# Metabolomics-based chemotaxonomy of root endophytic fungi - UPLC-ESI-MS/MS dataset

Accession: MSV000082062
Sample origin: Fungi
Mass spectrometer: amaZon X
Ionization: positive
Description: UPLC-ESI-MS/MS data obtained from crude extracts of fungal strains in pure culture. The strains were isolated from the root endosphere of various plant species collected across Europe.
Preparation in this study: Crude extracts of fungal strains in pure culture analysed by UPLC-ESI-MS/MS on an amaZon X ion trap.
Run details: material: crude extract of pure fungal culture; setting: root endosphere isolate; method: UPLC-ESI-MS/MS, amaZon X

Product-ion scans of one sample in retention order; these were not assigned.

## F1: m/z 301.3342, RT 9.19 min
• 201.116  8
• 203.204  10
• 227.093  60
• 228.101  31
• 229.236  18
• 240.077  29
• 245.055  11
• 255.244  35
• 257.219  18
• 258.049  51
• 281.191  28
• 282.199  12
• 283.121  100
• 284.147  9

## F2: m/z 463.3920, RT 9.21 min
• 249.182  8
• 283.205  8
• 319.169  11
• 381.227  8
• 391.267  10
• 399.240  12
• 409.250  22
• 410.275  9
• 426.231  7
• 427.270  55
• 428.330  16
• 444.257  32
• 445.276  100
• 446.284  31

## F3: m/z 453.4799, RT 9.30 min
• 175.137  100
• 176.095  14
• 194.070  4
• 201.196  4
• 279.259  9
• 375.230  6
• 376.232  4
• 393.304  5
• 408.275  6
• 425.210  5
• 434.262  8
• 435.244  21
• 436.279  17
• 437.314  11

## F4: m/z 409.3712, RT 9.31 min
• 265.161  12
• 267.197  12
• 283.103  22
• 293.190  16
• 321.181  15
• 337.247  13
• 339.191  20
• 361.260  12
• 363.265  10
• 373.256  19
• 389.269  40
• 390.230  15
• 391.244  100
• 392.244  18

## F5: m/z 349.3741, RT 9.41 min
• 189.059  15
• 247.082  7
• 331.175  100
• 332.179  19

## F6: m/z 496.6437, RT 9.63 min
• 236.139  11
• 478.345  100
• 479.317  34
• 480.351  5

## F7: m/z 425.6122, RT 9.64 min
• 265.242  10
• 283.160  8
• 301.154  9
• 307.195  8
• 319.224  7
• 337.155  10
• 355.197  7
• 380.214  7
• 389.238  34
• 397.311  8
• 406.280  47
• 407.245  100
• 408.243  31
• 409.262  30

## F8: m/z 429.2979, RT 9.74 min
• 161.136  4
• 175.150  8
• 269.150  11
• 285.116  4
• 291.191  6
• 309.208  5
• 323.198  5
• 377.264  4
• 391.263  4
• 393.254  7
• 409.312  15
• 410.329  10
• 411.291  100
• 412.277  26

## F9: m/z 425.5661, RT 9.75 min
• 267.137  6
• 281.132  8
• 283.126  9
• 309.249  11
• 337.228  13
• 361.292  9
• 379.266  15
• 389.263  100
• 390.264  33
• 391.260  7
• 406.233  6
• 407.256  90
• 408.255  27
• 409.219  17

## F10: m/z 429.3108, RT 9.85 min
• 268.156  3
• 269.166  4
• 285.207  7
• 315.264  3
• 323.225  4
• 327.239  3
• 391.234  12
• 392.306  5
• 393.272  12
• 399.334  3
• 409.297  37
• 410.334  19
• 411.287  100
• 412.302  27

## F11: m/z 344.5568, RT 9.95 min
• 102.137  35
• 106.041  11
• 120.102  100
• 121.164  7
• 163.020  6
• 275.024  12
• 281.178  10
• 282.227  7
• 287.178  4
• 300.325  79
• 301.238  12
• 307.104  5
• 326.115  6
• 328.203  6

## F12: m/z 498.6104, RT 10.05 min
• 236.139  10
• 480.361  100
• 481.305  34
• 482.376  5

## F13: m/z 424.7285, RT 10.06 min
• 380.262  8
• 389.183  3
• 406.309  100
• 407.311  35
• 408.307  11

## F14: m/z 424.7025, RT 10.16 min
• 265.125  8
• 281.098  9
• 283.126  15
• 299.154  8
• 301.144  13
• 337.142  10
• 355.191  8
• 379.251  10
• 381.312  9
• 389.217  16
• 405.274  34
• 406.281  99
• 407.260  100
• 408.263  12

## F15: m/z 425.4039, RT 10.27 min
• 283.114  25
• 285.205  15
• 297.271  11
• 301.171  18
• 337.154  11
• 379.303  16
• 380.288  11
• 389.306  18
• 390.268  12
• 405.235  17
• 406.332  60
• 407.292  100
• 408.314  97
• 409.241  34

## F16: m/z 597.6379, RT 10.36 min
• 169.071  100
• 170.137  10
• 317.255  4
• 318.140  7
• 325.158  4
• 393.256  4
• 411.240  4
• 436.377  4
• 481.132  4
• 551.549  3
• 563.226  4
• 578.214  6
• 579.119  13
• 580.327  7

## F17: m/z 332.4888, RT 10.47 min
• 189.097  6
• 240.268  100
• 241.249  14
• 253.184  5
• 271.153  18
• 313.156  9
• 315.068  4

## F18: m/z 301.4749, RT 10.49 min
• 209.057  18
• 224.085  19
• 231.031  26
• 237.222  26
• 245.033  25
• 254.147  16
• 255.047  28
• 256.084  15
• 265.209  25
• 273.174  35
• 282.258  26
• 283.108  100
• 284.089  52
• 286.124  15

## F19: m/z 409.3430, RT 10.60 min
• 211.243  12
• 267.163  11
• 283.087  14
• 285.173  12
• 321.232  11
• 339.195  13
• 363.282  14
• 373.234  18
• 381.289  100
• 382.272  23
• 389.282  14
• 390.211  15
• 391.263  94
• 392.267  28

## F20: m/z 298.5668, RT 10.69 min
• 121.147  6
• 130.053  6
• 151.179  11
• 181.022  6
• 187.209  6
• 189.083  8
• 209.084  9
• 223.138  22
• 240.991  6
• 253.178  4
• 261.262  30
• 279.220  100
• 280.183  12
• 286.022  9

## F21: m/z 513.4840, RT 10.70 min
• 166.988  6
• 245.043  5
• 323.134  4
• 325.192  47
• 326.198  9
• 351.115  3
• 369.175  47
• 370.170  14
• 469.246  3
• 494.177  4
• 495.221  100
• 496.249  26
• 497.237  10

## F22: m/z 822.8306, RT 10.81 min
• 384.188  5
• 400.147  7
• 561.250  4
• 563.272  4
• 599.202  4
• 603.218  6
• 604.228  3
• 661.249  20
• 662.266  6
• 663.252  27
• 736.354  5
• 764.302  100
• 765.282  38
• 766.253  9

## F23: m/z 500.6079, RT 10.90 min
• 236.123  7
• 355.212  4
• 481.317  14
• 482.362  100
• 483.361  32
• 484.280  4

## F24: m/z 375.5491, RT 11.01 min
• 157.112  17
• 159.120  12
• 209.119  13
• 211.164  11
• 223.107  25
• 235.160  14
• 249.112  100
• 250.169  32
• 251.143  71
• 252.111  16
• 263.149  12
• 277.090  17
• 291.147  34
• 305.156  14

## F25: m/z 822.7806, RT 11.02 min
• 412.270  4
• 563.255  4
• 643.258  3
• 661.234  3
• 716.326  10
• 717.349  5
• 764.282  6
• 804.364  100
• 805.326  50
• 806.308  12

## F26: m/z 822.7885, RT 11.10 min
• 384.200  5
• 543.284  3
• 555.193  3
• 643.224  8
• 645.259  9
• 661.223  7
• 716.311  56
• 717.287  22
• 718.281  7
• 804.330  100
• 805.305  50
• 806.323  15

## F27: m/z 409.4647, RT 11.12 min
• 239.188  10
• 255.179  9
• 267.152  18
• 283.233  14
• 285.140  16
• 321.187  13
• 322.132  9
• 339.142  13
• 363.252  19
• 373.266  31
• 381.293  98
• 382.302  33
• 391.298  100
• 392.253  20

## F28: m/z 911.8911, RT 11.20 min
• 449.313  6
• 465.304  35
• 466.319  12
• 467.298  100
• 468.262  23
• 469.260  5
• 483.248  8

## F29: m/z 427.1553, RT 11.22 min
• 175.152  11
• 285.150  20
• 301.210  12
• 303.200  23
• 321.256  10
• 327.230  10
• 339.226  11
• 365.200  34
• 381.238  10
• 391.290  20
• 407.262  50
• 408.267  13
• 409.286  100
• 410.291  30

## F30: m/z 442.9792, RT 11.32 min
• 215.192  6
• 259.164  38
• 260.170  10
• 283.173  6
• 301.131  9
• 317.176  7
• 331.191  5
• 379.240  5
• 407.239  30
• 408.263  8
• 423.272  22
• 424.219  7
• 425.284  100
• 426.316  19

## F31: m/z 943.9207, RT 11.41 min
• 423.229  5
• 437.338  4
• 465.259  16
• 466.223  9
• 467.292  19
• 479.252  10
• 480.278  13
• 481.272  28
• 482.246  8
• 483.284  100
• 484.300  20
• 497.277  19
• 498.262  10
• 499.236  16

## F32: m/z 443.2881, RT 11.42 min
• 301.179  18
• 315.235  75
• 316.250  13
• 317.175  13
• 319.157  32
• 363.293  13
• 395.261  21
• 397.345  20
• 405.230  16
• 407.272  24
• 423.272  63
• 424.282  24
• 425.262  100
• 426.290  36

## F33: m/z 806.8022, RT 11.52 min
• 266.095  10
• 284.075  6
• 384.166  81
• 385.167  21
• 386.156  3
• 402.110  5
• 545.200  31
• 546.213  12
• 645.237  100
• 646.200  27
• 647.244  6
• 787.325  3

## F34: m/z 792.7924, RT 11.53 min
• 244.072  7
• 262.102  8
• 263.030  6
• 384.133  4
• 531.211  11
• 541.201  6
• 542.179  7
• 559.290  13
• 629.267  7
• 645.241  4
• 783.714  6
• 784.338  100
• 785.340  42
• 786.155  4

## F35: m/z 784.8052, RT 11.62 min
• 234.101  10
• 244.099  58
• 245.079  13
• 262.085  100
• 263.081  10
• 362.170  15
• 441.216  4
• 495.054  4
• 523.219  23
• 524.188  9
• 541.088  15
• 623.236  14
• 756.283  18
• 766.339  5

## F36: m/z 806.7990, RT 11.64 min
• 266.135  13
• 384.155  74
• 385.194  17
• 386.163  4
• 402.206  6
• 545.215  33
• 546.220  10
• 645.246  100
• 646.238  32
• 647.260  6

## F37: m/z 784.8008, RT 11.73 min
• 234.151  8
• 244.131  50
• 245.132  6
• 262.118  100
• 263.078  9
• 362.132  12
• 441.144  5
• 495.270  4
• 523.185  20
• 524.222  5
• 540.800  4
• 541.146  16
• 623.228  8
• 756.284  10

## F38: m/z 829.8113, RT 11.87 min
• 244.115  16
• 262.107  22
• 494.970  3
• 523.213  3
• 541.216  15
• 784.321  100
• 785.315  30

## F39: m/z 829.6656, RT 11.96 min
• 244.109  19
• 245.066  3
• 262.104  18
• 263.110  3
• 523.181  4
• 541.160  16
• 784.342  100
• 785.260  31

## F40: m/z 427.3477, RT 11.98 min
• 239.168  7
• 267.150  10
• 283.179  14
• 285.169  27
• 301.165  5
• 311.222  11
• 339.245  7
• 381.309  21
• 382.297  6
• 391.303  27
• 392.312  6
• 407.309  8
• 409.261  100
• 410.259  25

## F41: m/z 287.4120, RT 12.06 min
• 121.130  12
• 123.136  21
• 135.128  10
• 147.148  9
• 159.145  9
• 161.152  23
• 163.112  10
• 175.133  56
• 189.127  17
• 203.161  31
• 213.168  18
• 231.133  10
• 269.167  100
• 270.185  16

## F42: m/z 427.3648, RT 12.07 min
• 283.222  6
• 285.166  7
• 299.179  5
• 325.130  4
• 381.308  6
• 391.263  18
• 395.247  3
• 399.227  4
• 407.268  6
• 408.270  17
• 409.244  100
• 410.274  28

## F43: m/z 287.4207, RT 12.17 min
• 123.153  14
• 147.126  8
• 161.125  18
• 163.136  9
• 173.157  9
• 175.117  51
• 189.109  19
• 199.083  8
• 203.109  25
• 213.147  15
• 217.140  8
• 227.185  8
• 231.084  11
• 269.195  100

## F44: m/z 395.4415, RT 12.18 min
• 251.189  28
• 269.201  34
• 270.201  11
• 271.184  12
• 283.231  8
• 293.211  29
• 294.237  11
• 307.215  19
• 311.203  100
• 312.176  18
• 325.215  15
• 335.254  8
• 377.305  86
• 378.307  20

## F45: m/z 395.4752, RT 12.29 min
• 241.186  12
• 251.162  25
• 269.191  46
• 271.177  16
• 293.180  42
• 294.185  12
• 307.232  19
• 311.186  100
• 312.206  21
• 325.254  22
• 375.336  10
• 376.263  29
• 377.317  83
• 378.291  25

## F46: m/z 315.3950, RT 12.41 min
• 109.116  100
• 145.131  45
• 149.092  63
• 171.126  71
• 173.088  49
• 185.129  70
• 191.056  47
• 199.125  73
• 219.218  54
• 233.029  42
• 239.157  38
• 257.191  68
• 296.340  60
• 297.158  42

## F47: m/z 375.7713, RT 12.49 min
• 157.114  10
• 195.125  10
• 197.048  9
• 209.137  17
• 211.072  9
• 223.065  20
• 225.179  24
• 235.154  9
• 249.117  100
• 250.169  41
• 251.133  32
• 277.163  8
• 291.225  9
• 305.199  9

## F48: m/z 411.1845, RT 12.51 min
• 191.110  21
• 231.139  16
• 267.124  18
• 269.132  10
• 283.194  15
• 284.213  10
• 285.126  18
• 321.239  10
• 339.180  20
• 375.329  11
• 381.319  23
• 391.253  100
• 392.333  23
• 393.297  84

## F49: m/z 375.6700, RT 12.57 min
• 157.120  11
• 195.109  9
• 209.104  13
• 211.125  7
• 223.116  16
• 225.161  11
• 235.131  10
• 249.143  100
• 250.165  38
• 251.167  51
• 252.139  13
• 277.186  9
• 291.190  8
• 305.170  7

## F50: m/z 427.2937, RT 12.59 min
• 267.148  11
• 283.244  9
• 285.173  16
• 299.194  11
• 303.145  11
• 315.174  8
• 339.233  12
• 381.264  11
• 391.288  20
• 393.291  9
• 407.267  32
• 408.245  10
• 409.277  100
• 410.300  28

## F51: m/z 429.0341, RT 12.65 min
• 241.169  13
• 269.209  12
• 285.186  17
• 287.179  36
• 303.188  8
• 305.206  7
• 365.304  13
• 383.330  36
• 384.324  7
• 393.268  29
• 394.320  8
• 409.327  9
• 411.278  100
• 412.296  20

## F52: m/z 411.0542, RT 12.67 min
• 187.115  17
• 267.155  21
• 283.247  13
• 285.164  23
• 287.166  12
• 309.235  13
• 323.252  15
• 327.248  13
• 339.201  23
• 365.265  26
• 381.294  22
• 391.250  34
• 393.269  100
• 394.286  18

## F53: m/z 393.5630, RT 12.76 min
• 215.116  4
• 227.122  9
• 239.101  4
• 249.170  13
• 250.225  4
• 251.175  6
• 267.149  37
• 268.124  6
• 291.229  10
• 305.224  12
• 309.205  10
• 323.210  6
• 375.280  100
• 376.278  32

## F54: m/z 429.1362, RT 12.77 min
• 285.160  26
• 286.150  6
• 287.196  6
• 303.145  5
• 383.257  6
• 391.271  8
• 393.331  5
• 409.320  100
• 410.282  32
• 411.270  25
• 412.269  6

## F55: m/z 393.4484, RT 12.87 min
• 221.059  5
• 227.151  6
• 249.089  11
• 251.154  6
• 267.158  42
• 268.105  9
• 269.138  6
• 281.183  6
• 291.223  10
• 305.184  11
• 309.193  17
• 323.263  11
• 375.289  100
• 376.238  19

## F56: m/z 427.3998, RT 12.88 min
• 285.148  6
• 379.266  7
• 380.249  4
• 381.320  5
• 391.306  16
• 392.230  5
• 408.298  9
• 409.278  100
• 410.268  28

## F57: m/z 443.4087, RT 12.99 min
• 187.065  6
• 255.140  5
• 283.121  7
• 299.091  4
• 301.201  5
• 315.233  83
• 316.221  25
• 367.214  5
• 407.234  10
• 408.265  7
• 423.321  9
• 424.301  5
• 425.291  100
• 426.265  31

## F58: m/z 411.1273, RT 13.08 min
• 125.131  4
• 173.113  8
• 175.142  7
• 191.079  21
• 213.107  7
• 215.141  11
• 231.108  8
• 265.138  5
• 267.147  10
• 269.184  4
• 323.244  4
• 391.264  5
• 393.295  100
• 394.273  32

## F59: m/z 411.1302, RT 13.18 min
• 173.086  8
• 175.092  5
• 191.102  19
• 215.149  10
• 267.112  12
• 269.165  5
• 285.195  6
• 309.204  7
• 323.177  7
• 327.193  8
• 365.268  6
• 391.282  9
• 393.284  100
• 394.269  22

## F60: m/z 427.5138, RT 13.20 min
• 189.152  8
• 257.193  7
• 267.056  8
• 285.145  15
• 339.169  6
• 367.283  8
• 381.291  20
• 391.300  13
• 392.243  8
• 393.347  6
• 408.260  18
• 409.253  100
• 410.286  34
• 411.331  21

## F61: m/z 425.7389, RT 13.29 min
• 255.178  38
• 281.147  13
• 283.131  46
• 285.169  11
• 299.137  18
• 301.192  17
• 309.202  10
• 355.229  10
• 379.282  34
• 381.344  20
• 397.259  20
• 407.290  100
• 408.279  23
• 409.275  22

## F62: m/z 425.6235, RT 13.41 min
• 255.123  22
• 257.182  19
• 267.217  18
• 283.123  40
• 285.209  15
• 301.173  16
• 365.261  13
• 380.292  15
• 381.290  16
• 397.231  14
• 406.315  52
• 407.305  100
• 408.302  33
• 409.287  36

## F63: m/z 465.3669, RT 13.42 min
• 355.207  100
• 356.112  28
• 419.310  53
• 420.282  41
• 421.139  25
• 424.084  20
• 433.258  42
• 435.329  29
• 445.291  26
• 446.218  44
• 447.254  54
• 448.244  48
• 449.298  42
• 455.782  37

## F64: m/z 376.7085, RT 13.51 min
• 157.091  16
• 171.125  9
• 195.129  9
• 209.121  18
• 223.145  27
• 249.161  100
• 250.152  30
• 251.138  71
• 252.075  12
• 253.152  9
• 277.121  13
• 291.198  10
• 293.165  29
• 305.182  16

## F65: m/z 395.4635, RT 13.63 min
• 241.169  10
• 251.207  33
• 253.187  9
• 269.223  40
• 271.168  14
• 293.221  44
• 294.232  12
• 307.184  17
• 311.223  100
• 312.201  22
• 325.211  13
• 335.242  11
• 377.295  89
• 378.299  26

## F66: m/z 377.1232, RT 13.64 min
• 157.092  11
• 171.148  14
• 183.130  15
• 197.128  14
• 199.152  12
• 211.134  12
• 251.195  52
• 252.164  12
• 253.172  34
• 283.215  14
• 293.210  100
• 294.183  17
• 297.208  21
• 307.197  27

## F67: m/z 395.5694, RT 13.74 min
• 241.169  10
• 251.164  34
• 253.171  9
• 269.191  38
• 270.182  9
• 271.215  15
• 293.230  39
• 297.204  9
• 307.253  23
• 311.227  100
• 312.189  19
• 325.203  17
• 377.298  95
• 378.245  20

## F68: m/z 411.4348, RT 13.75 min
• 190.077  28
• 251.165  29
• 267.191  85
• 269.156  64
• 283.200  72
• 284.121  43
• 285.143  83
• 287.161  60
• 341.172  31
• 353.266  55
• 391.277  93
• 392.265  55
• 393.252  100
• 394.291  37

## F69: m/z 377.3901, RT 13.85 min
• 157.097  21
• 159.109  39
• 171.112  28
• 183.132  16
• 185.181  16
• 237.146  15
• 249.092  16
• 251.142  47
• 252.161  17
• 253.144  42
• 283.224  18
• 293.203  100
• 294.174  20
• 307.154  19

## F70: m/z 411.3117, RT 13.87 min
• 173.079  16
• 190.031  14
• 231.146  20
• 251.094  21
• 269.150  34
• 283.116  14
• 285.131  49
• 286.164  14
• 287.175  67
• 309.225  14
• 341.209  25
• 353.284  41
• 391.228  21
• 393.256  100

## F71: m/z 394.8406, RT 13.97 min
• 227.205  11
• 241.108  12
• 251.176  31
• 253.145  12
• 268.177  36
• 269.182  57
• 271.139  11
• 293.192  43
• 307.209  22
• 311.195  100
• 325.208  14
• 375.275  20
• 377.292  97
• 378.303  15

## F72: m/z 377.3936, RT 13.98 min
• 157.111  27
• 159.126  11
• 171.111  13
• 183.105  16
• 197.091  14
• 209.078  11
• 223.136  12
• 249.166  24
• 251.124  60
• 253.180  34
• 293.213  100
• 294.204  12
• 297.209  13
• 307.219  23

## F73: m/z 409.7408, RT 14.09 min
• 162.062  17
• 173.089  19
• 190.035  30
• 191.072  35
• 231.149  18
• 267.149  27
• 269.151  18
• 283.166  63
• 284.207  22
• 285.144  90
• 339.197  47
• 391.287  35
• 392.307  17
• 393.260  100

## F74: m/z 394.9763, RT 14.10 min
• 149.028  14
• 251.171  26
• 267.172  26
• 268.195  25
• 269.164  36
• 280.046  17
• 281.136  100
• 293.179  28
• 309.157  14
• 311.216  60
• 325.207  16
• 375.308  61
• 376.287  15
• 377.283  72

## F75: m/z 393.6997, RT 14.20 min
• 149.023  19
• 199.047  19
• 227.070  21
• 251.155  26
• 253.049  20
• 267.118  52
• 268.143  100
• 269.171  50
• 281.119  20
• 293.210  21
• 311.190  24
• 375.273  95
• 376.331  24
• 377.318  32

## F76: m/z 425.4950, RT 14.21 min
• 231.144  9
• 255.142  10
• 257.146  12
• 283.159  10
• 285.194  10
• 297.201  12
• 299.170  14
• 301.142  12
• 379.310  10
• 396.336  35
• 397.353  18
• 406.311  50
• 407.307  100
• 408.277  22

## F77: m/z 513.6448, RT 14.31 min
• 194.053  11
• 234.959  7
• 257.241  12
• 283.279  23
• 430.335  10
• 439.265  100
• 440.327  22
• 458.116  11
• 479.335  20
• 493.335  8
• 494.235  12
• 495.248  11
• 496.501  14
• 503.366  11

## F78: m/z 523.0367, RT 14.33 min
• 268.298  9
• 269.030  3
• 270.322  90
• 271.318  17
• 298.317  100
• 299.320  17
• 300.312  3
• 421.306  3
• 434.397  4
• 458.053  3
• 465.348  4
• 505.322  9
• 507.375  3

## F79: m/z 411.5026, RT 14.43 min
• 162.075  11
• 190.029  27
• 267.145  10
• 268.123  6
• 269.153  10
• 283.154  42
• 284.155  6
• 285.170  7
• 287.127  7
• 288.972  12
• 375.282  9
• 392.335  7
• 393.286  100
• 394.259  19

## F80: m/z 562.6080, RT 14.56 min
• 310.112  52
• 341.173  37
• 389.253  33
• 393.183  33
• 394.216  33
• 419.249  100
• 451.293  36
• 457.261  42
• 487.428  47
• 505.299  38
• 543.403  57
• 544.414  39
• 545.365  66
• 546.395  41

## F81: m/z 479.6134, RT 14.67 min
• 157.038  29
• 197.100  100
• 199.103  19
• 239.081  24
• 283.262  24
• 339.041  22
• 355.156  61
• 433.260  20
• 457.236  27
• 459.150  26
• 460.394  30
• 461.330  31
• 462.117  21
• 463.264  41

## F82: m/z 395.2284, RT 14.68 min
• 251.195  35
• 253.150  11
• 269.202  49
• 271.168  12
• 293.204  36
• 295.166  11
• 307.228  21
• 311.185  100
• 312.186  22
• 325.234  19
• 337.231  12
• 375.286  22
• 377.296  99
• 378.251  28

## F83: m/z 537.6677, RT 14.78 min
• 197.117  12
• 213.107  5
• 255.118  100
• 256.064  12
• 479.329  3
• 491.387  14

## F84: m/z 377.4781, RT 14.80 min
• 155.095  15
• 157.080  11
• 183.153  9
• 199.141  9
• 213.155  13
• 237.174  8
• 251.133  45
• 253.179  25
• 269.165  10
• 283.230  17
• 293.180  100
• 294.187  22
• 297.201  13
• 307.240  24

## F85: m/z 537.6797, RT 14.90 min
• 197.085  20
• 213.107  11
• 255.116  100
• 256.126  13
• 497.228  7

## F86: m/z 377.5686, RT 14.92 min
• 157.092  38
• 159.144  40
• 171.110  41
• 183.105  13
• 197.125  20
• 199.125  11
• 209.091  10
• 249.087  12
• 251.158  48
• 253.209  45
• 283.177  11
• 293.190  100
• 294.209  13
• 307.239  23

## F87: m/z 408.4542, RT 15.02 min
• 226.172  38
• 240.187  19
• 268.169  27
• 322.205  9
• 350.275  100
• 351.291  36
• 364.295  33
• 365.288  12
• 366.308  96
• 367.322  29
• 380.256  42
• 381.244  10
• 390.252  35
• 391.290  11

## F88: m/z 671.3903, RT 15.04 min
• 333.209  31
• 393.108  16
• 429.307  18
• 461.237  30
• 475.346  31
• 487.324  29
• 611.370  20
• 625.287  17
• 627.368  100
• 628.380  38
• 629.358  16
• 639.315  20
• 641.283  66
• 642.342  25

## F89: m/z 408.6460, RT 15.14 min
• 226.165  24
• 240.223  19
• 268.181  35
• 283.167  16
• 308.235  12
• 322.284  12
• 350.263  100
• 351.287  37
• 364.314  40
• 366.327  93
• 367.319  33
• 380.272  42
• 390.294  35
• 391.325  15

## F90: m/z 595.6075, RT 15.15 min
• 255.084  25
• 256.137  4
• 271.120  17
• 313.165  100
• 314.168  14

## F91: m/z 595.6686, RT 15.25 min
• 255.099  33
• 271.114  17
• 313.168  100
• 314.183  12
